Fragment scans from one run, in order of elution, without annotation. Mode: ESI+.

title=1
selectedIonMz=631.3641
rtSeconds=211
59.0630 : 2%
100.1146 : 2%
101.1086 : 4%
119.0824 : 2%
219.1747 : 31%
532.2630 : 4%
532.2936 : 3%
571.2430 : 4%
571.3795 : 2%
631.3731 : 100%
//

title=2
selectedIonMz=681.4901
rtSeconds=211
495.2724 : 18%
551.3214 : 4%
552.3421 : 9%
607.3896 : 4%
608.3764 : 7%
608.3999 : 17%
621.3663 : 6%
664.4592 : 99%
672.9600 : 5%
681.4941 : 100%
//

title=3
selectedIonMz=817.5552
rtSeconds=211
59.0646 : 3%
88.1159 : 6%
413.2723 : 1%
427.3292 : 1%
632.5724 : 16%
715.2546 : 1%
799.4828 : 2%
817.5440 : 100%
//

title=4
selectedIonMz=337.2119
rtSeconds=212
59.0633 : 100%
279.0923 : 6%
337.2152 : 66%
//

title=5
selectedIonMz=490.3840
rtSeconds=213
100.1132 : 100%
332.2780 : 12%
332.2996 : 84%
473.3096 : 64%
//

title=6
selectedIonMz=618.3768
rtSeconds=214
88.1133 : 8%
310.3143 : 7%
531.2904 : 1%
600.1899 : 6%
618.3771 : 100%
//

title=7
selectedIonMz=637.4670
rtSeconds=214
133.0858 : 6%
177.1069 : 2%
328.0866 : 4%
337.0119 : 7%
353.1861 : 5%
393.0797 : 3%
449.1240 : 3%
449.1430 : 4%
503.4138 : 4%
525.1833 : 19%
525.2109 : 8%
577.2286 : 6%
581.1963 : 3%
581.2432 : 51%
591.3600 : 5%
628.9545 : 17%
629.4937 : 4%
637.4713 : 100%
//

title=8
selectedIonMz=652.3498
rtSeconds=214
59.0606 : 4%
88.1158 : 51%
133.0882 : 6%
343.2593 : 10%
546.2376 : 12%
635.3132 : 13%
652.3412 : 100%
//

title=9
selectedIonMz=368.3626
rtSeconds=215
59.0635 : 100%
88.1126 : 10%
89.1177 : 7%
310.3037 : 12%
323.3147 : 13%
//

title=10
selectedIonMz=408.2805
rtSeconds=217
149.0233 : 100%
167.0344 : 14%
279.1591 : 12%
348.2544 : 10%
391.2853 : 69%
408.2745 : 9%
//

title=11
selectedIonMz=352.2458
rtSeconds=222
74.0981 : 100%
231.9175 : 6%
279.0867 : 10%
335.2811 : 19%
//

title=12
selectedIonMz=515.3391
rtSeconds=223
59.0638 : 6%
125.1085 : 2%
381.1882 : 7%
413.2551 : 4%
414.2715 : 9%
455.2267 : 11%
457.2885 : 2%
498.2751 : 2%
515.3424 : 100%
//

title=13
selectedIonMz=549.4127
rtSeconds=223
89.0682 : 3%
119.0851 : 4%
133.0816 : 1%
133.0890 : 2%
177.1175 : 2%
204.9877 : 2%
221.1403 : 3%
317.0976 : 9%
317.1122 : 5%
489.2352 : 21%
489.2600 : 12%
532.2733 : 9%
532.2888 : 4%
532.2985 : 3%
540.8896 : 8%
540.9075 : 16%
540.9401 : 3%
549.4205 : 100%
//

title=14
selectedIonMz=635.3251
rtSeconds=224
163.1115 : 2%
219.1744 : 4%
223.0490 : 1%
241.1992 : 1%
271.2106 : 2%
279.1134 : 2%
297.1280 : 1%
335.1772 : 1%
361.0930 : 2%
467.1342 : 7%
523.2015 : 17%
579.2617 : 20%
635.3222 : 100%
//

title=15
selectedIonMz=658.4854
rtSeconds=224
133.0620 : 1%
177.0914 : 19%
309.1800 : 1%
459.2649 : 5%
623.4619 : 1%
641.4228 : 1%
658.4852 : 100%
//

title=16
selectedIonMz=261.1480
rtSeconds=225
98.9785 : 56%
99.9803 : 23%
140.0051 : 12%
141.0014 : 6%
159.0010 : 20%
159.0233 : 13%
160.0001 : 49%
261.1482 : 100%
//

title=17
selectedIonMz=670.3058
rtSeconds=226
541.1799 : 11%
597.2196 : 14%
653.2868 : 100%
653.3541 : 6%
//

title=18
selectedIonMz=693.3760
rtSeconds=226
59.0639 : 4%
301.1413 : 9%
302.1432 : 10%
303.1472 : 3%
413.2605 : 12%
413.2807 : 5%
414.2679 : 20%
415.2695 : 22%
578.5114 : 3%
578.5414 : 1%
693.3771 : 100%
//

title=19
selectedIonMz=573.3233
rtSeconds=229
119.0851 : 5%
121.1003 : 2%
133.0658 : 2%
133.1025 : 5%
161.1308 : 20%
175.1121 : 2%
263.1319 : 6%
307.1180 : 1%
397.1944 : 2%
397.2085 : 1%
409.0123 : 1%
411.1854 : 2%
415.2675 : 3%
426.3287 : 5%
432.3375 : 1%
439.2440 : 5%
512.9167 : 1%
513.2220 : 3%
513.3267 : 2%
515.3939 : 1%
571.5970 : 1%
573.3167 : 100%
//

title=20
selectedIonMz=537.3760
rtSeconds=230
69.0353 : 4%
111.0443 : 4%
129.0555 : 11%
147.0633 : 11%
385.2972 : 94%
403.3074 : 98%
537.3774 : 100%
//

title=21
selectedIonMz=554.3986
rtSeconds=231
81.0385 : 4%
129.0533 : 17%
147.0634 : 8%
239.2448 : 8%
355.0775 : 8%
385.2936 : 77%
403.3058 : 100%
537.3779 : 63%
537.4128 : 4%
//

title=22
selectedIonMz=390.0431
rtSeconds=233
88.1137 : 8%
129.0539 : 11%
129.0636 : 8%
149.0364 : 56%
260.1989 : 35%
261.1960 : 7%
279.1599 : 36%
349.0630 : 16%
355.2551 : 81%
355.2983 : 33%
372.3075 : 8%
373.1727 : 100%
373.2229 : 58%
373.3069 : 31%
373.3171 : 28%
//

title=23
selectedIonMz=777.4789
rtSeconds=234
163.1130 : 6%
179.1070 : 10%
217.1594 : 2%
219.1744 : 32%
306.1064 : 3%
413.2677 : 3%
468.2079 : 6%
524.2695 : 20%
536.1803 : 2%
592.2695 : 5%
630.3138 : 5%
630.3337 : 2%
648.2943 : 7%
648.3251 : 19%
648.3530 : 3%
686.3719 : 2%
704.3802 : 11%
704.4053 : 6%
704.4366 : 3%
742.4556 : 6%
742.4859 : 3%
777.4851 : 100%
//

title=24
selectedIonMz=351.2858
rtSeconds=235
290.9938 : 2%
351.2838 : 100%
//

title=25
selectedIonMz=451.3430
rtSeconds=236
59.0634 : 100%
60.0642 : 25%
60.0856 : 9%
149.0225 : 5%
150.0252 : 5%
173.1276 : 10%
291.0095 : 15%
377.0998 : 13%
391.2569 : 17%
415.3233 : 27%
433.3713 : 35%
//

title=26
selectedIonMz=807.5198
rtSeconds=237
57.0754 : 23%
184.0642 : 10%
184.0785 : 20%
219.1733 : 100%
219.1823 : 22%
//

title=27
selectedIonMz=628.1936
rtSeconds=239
207.0292 : 5%
223.0629 : 23%
241.0743 : 7%
266.9948 : 11%
281.0512 : 18%
297.0821 : 7%
341.0233 : 20%
355.0692 : 70%
355.1020 : 8%
371.1026 : 100%
429.0842 : 9%
445.1163 : 31%
445.1408 : 7%
453.3578 : 9%
517.2476 : 10%
593.1666 : 17%
611.1777 : 4%
611.3091 : 18%
611.4150 : 5%
628.1890 : 97%
//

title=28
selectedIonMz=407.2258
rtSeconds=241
87.0538 : 42%
129.1015 : 90%
136.9716 : 61%
149.0215 : 39%
164.9643 : 44%
182.9801 : 33%
199.0217 : 26%
218.9659 : 27%
258.9324 : 30%
262.8972 : 30%
286.8542 : 31%
301.1470 : 62%
346.9929 : 77%
371.0710 : 62%
372.3347 : 71%
372.3691 : 44%
389.3326 : 36%
389.3509 : 36%
390.0757 : 27%
390.2639 : 36%
390.3631 : 100%
407.2202 : 51%
//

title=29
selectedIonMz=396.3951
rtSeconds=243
59.0657 : 90%
88.1070 : 5%
118.0909 : 18%
118.1200 : 12%
295.1982 : 35%
338.3411 : 13%
355.2541 : 5%
361.3308 : 9%
379.3050 : 9%
396.3915 : 100%
//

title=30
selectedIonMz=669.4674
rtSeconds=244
219.1747 : 100%
301.1277 : 4%
596.3506 : 20%
596.3810 : 17%
//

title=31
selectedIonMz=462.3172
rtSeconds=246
59.0630 : 100%
71.0599 : 40%
127.0955 : 16%
184.1122 : 38%
277.1181 : 99%
277.1294 : 25%
333.1847 : 73%
341.0081 : 97%
341.9731 : 7%
389.2327 : 55%
389.2733 : 7%
402.3671 : 21%
403.1489 : 21%
427.3104 : 27%
427.3409 : 22%
429.0919 : 29%
445.1167 : 96%
445.2816 : 15%
445.3864 : 79%
//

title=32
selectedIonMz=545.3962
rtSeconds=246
338.3017 : 20%
338.3141 : 7%
415.3369 : 100%
440.3423 : 4%
485.3034 : 9%
527.3839 : 52%
527.4217 : 6%
528.4530 : 5%
545.3893 : 92%
//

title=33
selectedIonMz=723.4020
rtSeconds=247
59.0628 : 3%
219.1781 : 10%
235.1445 : 1%
333.1859 : 1%
413.2795 : 1%
606.5560 : 2%
663.2391 : 1%
663.4899 : 1%
706.4427 : 6%
706.4691 : 5%
723.3976 : 100%
//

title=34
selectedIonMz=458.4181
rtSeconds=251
88.1139 : 71%
315.1808 : 5%
398.3003 : 6%
398.3322 : 5%
423.3773 : 5%
441.3200 : 16%
441.3798 : 10%
458.4129 : 100%
//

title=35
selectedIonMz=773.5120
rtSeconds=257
184.0747 : 1%
219.1753 : 2%
301.1398 : 2%
339.2941 : 1%
383.1664 : 4%
383.2004 : 2%
383.3198 : 4%
383.3539 : 1%
413.2651 : 12%
495.2740 : 1%
515.2466 : 1%
691.2789 : 2%
711.2246 : 1%
713.1758 : 2%
713.2430 : 2%
713.4438 : 4%
713.5358 : 2%
729.3540 : 1%
732.2367 : 2%
755.5748 : 1%
756.6027 : 5%
773.5214 : 100%
//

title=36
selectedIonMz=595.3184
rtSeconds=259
119.0856 : 21%
119.0937 : 7%
120.0882 : 14%
131.0440 : 5%
159.0829 : 29%
253.1168 : 6%
308.2374 : 5%
317.1082 : 21%
458.3039 : 11%
535.0771 : 6%
539.2546 : 6%
539.2759 : 9%
577.3876 : 32%
578.3785 : 36%
578.4011 : 89%
595.3188 : 100%
//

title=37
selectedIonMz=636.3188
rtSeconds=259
589.2805 : 9%
619.2975 : 100%
636.3179 : 17%
//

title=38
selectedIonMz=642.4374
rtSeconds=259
119.0812 : 33%
211.1916 : 12%
211.2049 : 6%
473.3230 : 51%
491.3390 : 100%
582.3022 : 31%
625.4085 : 75%
//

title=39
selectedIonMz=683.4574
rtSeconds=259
59.0650 : 5%
88.1087 : 5%
119.0845 : 5%
133.0625 : 7%
235.1392 : 3%
237.1660 : 9%
307.1121 : 6%
405.3301 : 3%
430.1924 : 3%
532.2790 : 16%
579.2732 : 3%
601.2135 : 5%
639.2090 : 3%
641.2554 : 8%
642.2637 : 8%
642.2995 : 7%
666.3260 : 2%
666.3593 : 31%
683.4557 : 100%
//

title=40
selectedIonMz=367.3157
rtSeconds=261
88.1132 : 68%
89.1178 : 22%
280.0955 : 4%
322.3034 : 4%
367.3176 : 100%
//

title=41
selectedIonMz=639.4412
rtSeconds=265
203.1421 : 8%
219.1735 : 100%
301.1439 : 30%
302.1404 : 20%
583.2506 : 9%
622.3089 : 36%
622.4160 : 19%
639.4470 : 90%
//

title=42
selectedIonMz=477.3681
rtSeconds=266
59.0643 : 24%
86.0713 : 4%
139.0518 : 2%
149.0330 : 3%
257.1494 : 2%
327.2660 : 3%
376.2778 : 14%
376.3052 : 8%
418.2496 : 2%
435.1794 : 2%
436.3067 : 45%
459.4081 : 8%
460.2768 : 2%
460.3570 : 3%
477.3736 : 100%
//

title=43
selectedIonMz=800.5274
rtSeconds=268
149.0210 : 6%
167.0381 : 4%
184.0728 : 6%
219.1729 : 4%
235.1704 : 1%
280.1714 : 3%
376.2836 : 1%
391.2811 : 15%
392.2930 : 22%
393.2838 : 12%
393.3009 : 7%
445.3653 : 3%
462.3412 : 2%
463.3144 : 1%
463.3372 : 2%
463.3774 : 5%
526.3160 : 2%
720.5406 : 5%
782.5571 : 12%
782.5955 : 7%
783.6185 : 2%
800.5363 : 100%
//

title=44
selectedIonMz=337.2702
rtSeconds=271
59.0634 : 100%
279.0976 : 22%
303.3039 : 9%
321.3100 : 7%
//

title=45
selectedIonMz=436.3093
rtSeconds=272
149.0236 : 7%
372.2545 : 2%
374.2786 : 7%
376.2901 : 51%
391.2830 : 8%
394.3034 : 4%
418.1564 : 2%
419.1651 : 18%
419.3124 : 8%
419.3397 : 3%
436.3105 : 100%
//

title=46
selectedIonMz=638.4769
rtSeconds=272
301.1418 : 18%
621.3098 : 100%
//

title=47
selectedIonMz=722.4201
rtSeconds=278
101.1091 : 1%
102.1287 : 15%
509.1835 : 1%
565.2418 : 1%
621.3064 : 18%
722.4288 : 100%
//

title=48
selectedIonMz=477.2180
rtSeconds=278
215.1412 : 6%
223.0516 : 11%
271.2073 : 13%
279.1134 : 19%
305.0370 : 11%
335.1764 : 42%
361.0966 : 30%
417.1584 : 100%
477.2188 : 7%
//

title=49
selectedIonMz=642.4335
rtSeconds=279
505.3538 : 6%
511.1844 : 4%
512.1945 : 9%
513.1956 : 10%
568.2499 : 6%
569.2629 : 12%
624.3153 : 6%
625.3231 : 100%
625.4013 : 12%
625.4295 : 6%
642.4362 : 12%
//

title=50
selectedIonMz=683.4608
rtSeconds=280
510.1883 : 8%
511.1890 : 13%
566.2490 : 5%
567.2523 : 14%
621.3084 : 4%
622.3102 : 21%
623.3162 : 100%
//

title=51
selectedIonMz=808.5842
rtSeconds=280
184.0739 : 5%
253.1951 : 1%
271.2046 : 1%
307.2432 : 2%
325.2501 : 2%
335.2397 : 2%
353.2480 : 14%
371.2586 : 23%
389.2675 : 18%
533.3062 : 1%
621.3090 : 2%
621.3358 : 1%
623.5057 : 4%
629.5208 : 9%
644.2844 : 2%
773.5545 : 11%
773.5895 : 2%
790.5648 : 2%
791.2776 : 1%
791.3132 : 1%
791.5355 : 2%
808.5830 : 100%
//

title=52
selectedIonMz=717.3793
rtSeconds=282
97.0761 : 40%
184.0720 : 17%
384.2473 : 2%
602.5166 : 4%
643.2850 : 7%
659.2518 : 5%
659.2837 : 3%
717.3812 : 100%
//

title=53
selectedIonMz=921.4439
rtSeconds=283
301.1407 : 14%
643.2915 : 100%
921.4390 : 61%
//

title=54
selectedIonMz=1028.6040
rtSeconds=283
565.2473 : 6%
621.3087 : 100%
638.3353 : 54%
//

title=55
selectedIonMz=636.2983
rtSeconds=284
337.1602 : 30%
507.1595 : 8%
509.1732 : 33%
509.1969 : 37%
565.2555 : 39%
619.2731 : 14%
619.2973 : 23%
619.3126 : 14%
621.3096 : 100%
621.3489 : 23%
622.3185 : 5%
636.2955 : 18%
//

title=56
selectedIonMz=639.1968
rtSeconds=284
223.0514 : 5%
271.2056 : 5%
272.2090 : 6%
279.1145 : 7%
280.1179 : 5%
335.1771 : 8%
336.1806 : 9%
453.1217 : 8%
454.1259 : 9%
509.1834 : 19%
510.1868 : 24%
565.2467 : 12%
566.2491 : 33%
621.3094 : 16%
622.3117 : 100%
//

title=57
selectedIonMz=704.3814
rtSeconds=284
84.0832 : 6%
266.9977 : 4%
281.0583 : 6%
297.0847 : 5%
355.0664 : 5%
355.0824 : 5%
356.0756 : 6%
357.0675 : 11%
371.1109 : 7%
373.0975 : 10%
429.0881 : 7%
431.0911 : 12%
445.1102 : 5%
447.1324 : 6%
509.1960 : 6%
510.1860 : 8%
621.2986 : 6%
622.2967 : 6%
622.3193 : 13%
643.2839 : 10%
644.2935 : 100%
669.1868 : 8%
//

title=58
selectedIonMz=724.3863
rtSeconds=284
102.1286 : 25%
103.1313 : 7%
279.1135 : 5%
510.1800 : 4%
567.2505 : 7%
621.3014 : 10%
621.3302 : 5%
622.3095 : 35%
623.3159 : 100%
683.2309 : 26%
//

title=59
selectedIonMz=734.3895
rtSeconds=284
114.0903 : 4%
184.0731 : 23%
509.1866 : 8%
565.2515 : 8%
621.3044 : 100%
621.3564 : 6%
734.3945 : 93%
//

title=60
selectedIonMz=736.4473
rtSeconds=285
116.1442 : 31%
184.0734 : 3%
511.1917 : 1%
547.4728 : 10%
547.5020 : 1%
595.4749 : 2%
621.3157 : 3%
622.3082 : 3%
623.3101 : 4%
623.3383 : 2%
676.4167 : 3%
719.4685 : 1%
736.4454 : 100%
//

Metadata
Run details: run type: pooled QC
Title: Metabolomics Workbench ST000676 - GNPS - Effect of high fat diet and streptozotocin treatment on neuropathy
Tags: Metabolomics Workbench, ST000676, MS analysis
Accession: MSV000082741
